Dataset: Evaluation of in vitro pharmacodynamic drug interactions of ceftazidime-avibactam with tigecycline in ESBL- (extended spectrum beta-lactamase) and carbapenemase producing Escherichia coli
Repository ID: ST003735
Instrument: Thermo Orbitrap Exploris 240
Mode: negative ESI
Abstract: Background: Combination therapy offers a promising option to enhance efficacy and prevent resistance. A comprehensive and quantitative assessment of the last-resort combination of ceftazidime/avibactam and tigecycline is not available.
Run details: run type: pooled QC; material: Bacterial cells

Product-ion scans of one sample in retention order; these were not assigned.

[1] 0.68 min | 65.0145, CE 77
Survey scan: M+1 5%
[64.0069,29];
[65.0146,999]

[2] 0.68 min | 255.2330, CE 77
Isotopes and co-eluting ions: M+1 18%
[183.1386,25];
[255.2330,999]

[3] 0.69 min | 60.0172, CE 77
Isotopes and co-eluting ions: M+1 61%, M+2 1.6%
[59.0138,5];
[59.9854,16];
[60.0173,999]

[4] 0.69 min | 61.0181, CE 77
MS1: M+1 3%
[60.9932,11];
[61.0181,999]

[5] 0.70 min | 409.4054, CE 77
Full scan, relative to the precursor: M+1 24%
[79.9574,18];
[96.9601,13];
[352.2428,6];
[409.4055,999]

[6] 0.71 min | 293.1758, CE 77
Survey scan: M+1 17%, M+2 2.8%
[71.0140,35];
[79.9575,340];
[95.9522,54];
[96.9602,999];
[192.1155,46];
[220.1470,337];
[221.1548,604];
[236.1056,355];
[293.1794,804]

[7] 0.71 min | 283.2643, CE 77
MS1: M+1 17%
[283.1803,7];
[283.2644,999];
[283.3305,7];
[283.3454,7]

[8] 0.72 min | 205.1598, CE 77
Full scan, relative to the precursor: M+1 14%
[189.1288,7];
[205.1599,999]

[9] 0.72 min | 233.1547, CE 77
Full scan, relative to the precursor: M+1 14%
[214.9152,8];
[233.1551,999]

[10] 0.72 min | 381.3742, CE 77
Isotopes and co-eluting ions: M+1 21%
[59.0139,30];
[79.9575,309];
[80.9651,16];
[95.9524,66];
[96.9602,438];
[122.9765,29];
[239.0758,24];
[253.0909,49];
[283.2633,63];
[381.3787,999]

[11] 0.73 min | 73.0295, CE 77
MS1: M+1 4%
[73.0296,999]

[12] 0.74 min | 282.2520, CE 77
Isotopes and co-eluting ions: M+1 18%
[155.0903,5];
[282.2521,999]
